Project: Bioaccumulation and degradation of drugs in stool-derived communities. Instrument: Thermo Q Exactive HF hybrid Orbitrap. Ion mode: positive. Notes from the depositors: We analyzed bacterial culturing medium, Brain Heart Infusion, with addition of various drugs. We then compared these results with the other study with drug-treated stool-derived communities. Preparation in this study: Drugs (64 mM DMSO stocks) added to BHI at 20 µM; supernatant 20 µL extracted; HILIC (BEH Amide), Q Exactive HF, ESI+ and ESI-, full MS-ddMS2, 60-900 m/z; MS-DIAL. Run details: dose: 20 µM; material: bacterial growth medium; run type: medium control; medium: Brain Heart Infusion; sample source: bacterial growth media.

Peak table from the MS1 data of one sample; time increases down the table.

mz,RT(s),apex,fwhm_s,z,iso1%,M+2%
156.8353,128,3.6e5,5,-,-,-
304.1769,128,3.8e6,2,-,-,-
357.2288,128,3.7e6,2,1,21,-
324.1457,128,3.2e6,2,-,-,-
83.0496,128,3.1e6,2,-,-,-
195.1607,128,3.0e6,2,-,-,-
344.1819,128,1.6e6,2,-,-,-
273.1449,128,7.3e5,3,-,-,-
67.5474,128,7.2e5,2,-,-,-
266.1026,128,5.2e5,2,-,-,-
67.5485,128,5.2e5,2,-,-,-
224.1759,129,2.8e6,2,-,-,-
297.1270,129,2.8e6,2,1,13,-
528.2489,129,1.7e6,2,-,-,-
207.1132,129,1.0e6,3,-,-,-
271.1895,129,8.1e5,2,-,-,-
118.0978,129,7.6e5,2,-,-,-
754.4500,129,6.6e5,2,-,-,-
680.3982,129,6.0e5,2,-,-,-
176.0820,129,6.0e5,2,-,-,-
364.2233,129,5.1e5,2,-,-,-
497.3452,129,5.0e5,3,-,-,-
172.0970,129,5.0e5,2,-,-,-
269.1503,129,4.2e5,2,-,-,-
275.1060,129,4.1e5,2,-,-,-
512.3443,129,3.6e5,3,-,-,-
183.1129,129,2.0e6,3,1,12,-
294.1675,129,1.8e6,2,-,-,-
242.1134,129,1.4e6,4,-,-,-
202.1552,129,9.9e5,3,-,-,-
214.1073,129,8.1e5,3,-,-,-
479.2868,129,6.4e5,2,-,-,-
229.0972,130,4.7e6,2,1,17,-
293.1723,130,3.0e6,2,-,-,-
117.1025,130,1.3e6,2,-,-,-
273.0747,130,7.5e5,1,-,-,-
346.1606,130,7.0e5,2,-,-,-
217.1546,130,6.3e5,2,-,-,-
673.4031,130,5.8e5,2,-,-,-
273.2178,130,5.0e5,2,-,-,-
235.1565,130,3.3e5,2,-,-,-
725.3988,130,3.7e6,2,1,41,-
524.3447,130,2.7e6,3,1,34,-
76.0762,130,1.7e6,2,-,-,-
513.2692,130,1.1e6,2,-,-,-
549.3400,130,8.8e5,2,-,-,-
374.2763,130,6.2e5,3,-,-,-
253.1186,130,6.0e5,5,-,-,-
157.1336,130,4.7e5,3,-,-,-
217.1082,130,4.2e5,3,-,-,-
630.3662,130,4.0e5,2,-,-,-
386.1685,130,2.8e6,1,-,-,-
631.3202,130,2.7e6,2,1,28,-
229.1549,130,1.8e6,4,-,-,-
173.1285,130,1.7e6,3,-,-,-
581.3660,130,1.6e6,2,1,31,-
657.3973,130,1.5e6,2,-,-,-
326.1711,130,1.4e6,6,1,23,-
126.0664,130,1.1e6,3,-,-,-
422.2398,130,1.1e6,2,-,-,-
158.0966,130,1.0e6,2,-,-,-
413.2757,130,8.9e5,5,-,-,-
732.4658,130,8.3e5,2,-,-,-
790.4130,130,8.0e5,7,1,48,-
401.2762,130,6.3e5,3,-,-,-
171.1128,130,6.0e5,3,-,-,-
253.1545,130,6.0e5,4,-,-,-
170.0812,130,5.8e5,3,-,-,-
223.1445,130,5.7e5,5,-,-,-
314.1496,130,4.6e5,4,-,-,-
498.3289,130,4.5e5,2,-,-,-
473.2766,130,4.3e5,4,-,-,-
271.1403,130,3.8e5,4,-,-,-
425.2764,130,3.8e5,3,-,-,-
279.1590,130,3.7e5,4,-,-,-
414.1879,130,3.5e5,4,-,-,-
122.8199,130,3.4e5,2,-,-,-
221.1035,131,2.6e6,2,-,-,-
282.1563,131,1.1e6,3,-,-,-
433.2450,131,1.0e6,3,-,-,-
399.2599,131,1.0e6,6,-,-,-
220.1084,131,5.2e5,5,-,-,-
616.3822,131,4.7e5,2,-,-,-
130.0864,131,4.5e5,9,-,-,-
401.2188,131,3.7e5,2,-,-,-
243.1834,131,3.7e5,3,-,-,-
276.1709,131,3.6e6,2,-,-,-
393.2359,131,3.4e6,2,1,23,-
360.1951,131,2.8e6,8,-,-,-
638.3875,131,2.1e6,2,1,36,-
305.1498,131,1.6e6,2,-,-,-
602.3666,131,9.7e5,3,1,29,-
315.1918,131,9.2e5,3,-,-,-
225.1598,131,8.6e5,3,-,-,-
181.0721,131,7.3e5,2,-,-,-
399.2732,131,6.6e5,2,-,-,-
321.1450,131,6.6e5,2,-,-,-
477.2711,131,5.8e5,3,1,40,-
289.2236,131,5.3e5,2,-,-,-
317.1709,131,5.0e5,2,-,-,-
